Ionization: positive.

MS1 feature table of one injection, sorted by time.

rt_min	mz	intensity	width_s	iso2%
16.45	583.568	2.8e1	4	-
16.45	680.632	2.6e1	4	-
16.46	604.533	7.1e1	8	-
16.46	617.096	4.6e1	7	-
16.46	229.136	3.5e1	5	-
16.46	146.984	3.5e1	10	-
16.46	625.592	2.7e1	10	-
16.46	679.632	2.5e1	5	-
16.46	498.468	1.9e1	3	-
16.46	544.438	1.7e1	5	-
16.46	938.525	1.3e1	7	-
16.46	568.539	6.5e1	11	-
16.46	567.523	3.9e1	7	-
16.46	273.156	3.0e1	5	-
16.46	629.531	2.7e1	4	-
16.46	587.504	2.3e1	4	-
16.46	718.675	2.1e1	5	-
16.46	625.603	2.0e1	6	-
16.47	524.480	5.0e1	11	-
16.47	716.647	2.4e1	9	-
16.48	616.527	5.4e1	8	-
16.48	638.591	4.9e1	4	-
16.48	602.516	4.7e1	9	-
16.48	129.992	3.1e1	14	-
16.48	185.113	1.2e1	4	-
16.49	648.588	5.2e1	4	-
16.49	548.485	4.7e1	9	-
16.49	644.560	4.4e1	15	-
16.49	147.938	1.3e1	5	-
16.50	592.531	6.9e1	2	-
16.50	562.492	4.9e1	18	-
16.50	658.577	3.9e1	5	-
16.50	139.987	2.9e1	4	-
16.50	100.510	1.5e1	3	-
16.51	660.588	4.6e1	3	-
16.51	696.579	1.9e1	7	-
16.51	646.586	5.8e1	5	-
16.51	716.632	2.8e1	4	-
16.51	615.525	2.6e1	8	-
16.51	419.295	1.7e1	4	-
16.51	103.961	1.7e1	8	-
16.51	443.306	1.5e1	5	-
16.52	632.564	5.7e1	10	-
16.52	576.505	5.7e1	15	-
16.52	510.470	3.6e1	11	-
16.52	563.503	3.4e1	4	-
16.52	549.474	3.2e1	5	-
16.52	689.608	2.6e1	4	-
16.52	701.627	2.2e1	2	-
16.52	140.999	1.8e1	4	-
16.53	574.494	3.9e1	7	-
16.53	589.498	3.4e1	11	-
16.53	215.118	2.5e1	4	-
16.53	657.553	2.3e1	4	-
16.53	525.482	2.0e1	3	-
16.53	391.274	1.3e1	4	-
16.53	619.413	1.1e1	3	-
16.54	540.504	5.6e1	5	-
16.54	590.515	5.6e1	7	-
16.54	690.616	3.8e1	3	-
16.54	563.484	3.3e1	7	-
16.54	627.520	1.9e1	3	-
16.54	482.434	1.6e1	3	-
16.54	186.146	1.6e1	4	-
16.54	724.637	1.5e1	4	-
16.54	726.617	1.4e1	5	-
16.54	470.452	1.1e1	5	-
16.55	620.566	6.7e1	3	-
16.55	624.589	5.6e1	7	-
16.55	539.503	3.7e1	3	-
16.55	556.553	2.5e1	6	-
16.55	706.688	2.4e1	4	-
16.56	604.542	6.5e1	5	-
16.56	575.487	3.8e1	9	-
16.56	614.526	3.6e1	4	-
16.56	586.503	3.2e1	3	-
16.56	520.453	2.8e1	6	-
16.56	546.457	2.8e1	9	-
16.56	535.462	2.5e1	5	-
16.56	507.434	1.9e1	13	-
16.56	492.423	1.9e1	4	-
16.57	592.540	7.2e1	5	-
16.57	526.498	3.6e1	7	-
16.57	589.512	3.4e1	8	-
16.57	572.472	2.7e1	7	-
16.57	484.466	1.7e1	6	-
16.57	495.434	1.2e1	5	-
16.57	666.631	3.6e1	5	-
16.57	577.503	3.3e1	3	-
16.57	182.186	3.2e1	3	-
16.57	732.669	2.3e1	6	-
16.57	519.428	1.2e1	6	-
16.58	594.560	7.5e1	10	-
16.58	568.535	6.5e1	21	-
16.58	636.594	5.9e1	9	-
16.58	676.629	4.8e1	10	-
16.58	548.476	4.4e1	3	-
16.58	522.470	3.6e1	4	-
16.58	678.638	3.6e1	6	-
16.58	549.483	2.7e1	4	-
16.58	518.441	2.3e1	5	-
16.59	229.135	3.4e1	5	-
16.59	565.504	3.2e1	5	-
16.59	597.571	2.6e1	7	-
16.59	498.472	2.4e1	9	-
16.59	103.964	1.8e1	6	-
16.60	540.514	4.4e1	5	-
16.60	674.608	4.4e1	16	-
16.60	619.574	3.7e1	6	-
16.61	604.532	5.9e1	2	-
16.61	550.496	5.7e1	19	-
16.61	648.599	5.6e1	4	-
16.61	538.503	4.9e1	4	-
16.61	609.579	4.0e1	5	-
16.61	633.562	3.4e1	10	-
16.61	560.472	3.4e1	5	-
16.61	535.472	2.8e1	7	-
16.61	621.412	2.5e1	6	-
16.61	627.526	1.7e1	9	-
16.61	217.101	1.6e1	5	-
16.62	607.550	4.1e1	7	-
16.62	591.520	3.6e1	9	-
16.62	647.586	3.1e1	6	-
16.62	485.321	1.7e1	6	-
16.62	265.952	5.1e1	7	-
16.62	664.626	4.6e1	4	-
16.62	588.507	4.3e1	13	-
16.62	638.591	3.5e1	5	-
16.63	648.585	4.8e1	4	-
16.63	600.504	3.2e1	16	-
16.63	215.122	3.1e1	6	-
16.63	742.673	1.6e1	5	-
16.63	726.645	1.5e1	3	-
16.63	559.339	1.2e1	3	-
16.64	605.551	3.5e1	8	-
16.64	111.023	3.4e1	8	-
16.64	508.450	3.3e1	10	-
16.64	642.552	3.0e1	3	-
16.64	649.604	2.9e1	8	-
16.64	625.603	2.6e1	6	-
16.64	496.454	2.2e1	6	-
16.64	482.438	1.6e1	8	-
16.65	279.152	7.4e1	3	-
16.65	596.568	5.8e1	10	-
16.65	129.990	3.7e1	7	-
16.65	537.481	2.9e1	5	-
16.65	677.630	2.8e1	3	-
16.65	661.596	2.5e1	4	-
16.65	547.456	2.3e1	6	-
16.65	487.345	1.9e1	4	-
16.65	326.858	1.3e1	6	-
16.66	634.578	6.0e1	4	-
16.66	574.495	3.7e1	3	-
16.66	167.032	3.3e1	5	-
16.66	621.398	1.9e1	5	-
16.66	705.678	1.8e1	4	-
16.67	548.484	3.2e1	2	-
16.67	573.462	2.4e1	5	-
16.67	702.654	2.3e1	3	-
16.67	675.607	2.1e1	5	-
16.67	331.196	1.4e1	8	-
16.67	517.423	1.3e1	6	-
16.68	608.575	6.9e1	6	-
16.68	783.514	5.0e1	4	-
16.68	602.518	4.2e1	5	-
16.68	629.523	3.3e1	6	-
16.68	586.488	2.7e1	6	-
16.68	728.659	2.5e1	5	-
16.68	528.516	1.7e1	4	-
16.69	594.553	6.7e1	3	-
16.69	215.123	3.2e1	7	-
16.69	694.621	2.7e1	6	-
16.69	494.420	1.7e1	5	-
16.70	646.577	5.4e1	5	-
16.70	510.462	3.1e1	4	-
16.70	611.487	2.6e1	3	-
16.70	696.651	1.4e1	4	-
16.71	618.562	6.2e1	4	-
16.71	582.559	5.6e1	4	-
16.71	265.959	4.7e1	12	-
16.71	102.132	3.0e1	10	-
16.71	601.513	2.2e1	4	-
16.72	590.517	6.1e1	5	-
16.72	662.605	5.3e1	7	-
16.72	652.622	3.8e1	7	-
16.72	674.617	3.8e1	6	-
16.72	526.492	3.5e1	6	-
16.72	553.510	3.2e1	10	-
16.72	698.623	1.7e1	3	-
16.72	513.492	1.3e1	4	-
16.73	568.545	5.1e1	6	-
16.73	584.568	2.6e1	5	-
16.73	511.467	1.9e1	4	-
16.73	856.115	1.3e1	3	-
16.73	136.026	1.2e1	10	-
16.73	567.519	3.7e1	3	-
16.73	637.600	3.0e1	10	-
16.73	537.493	3.0e1	5	-
16.73	103.960	1.3e1	7	-
16.74	534.461	4.1e1	11	-
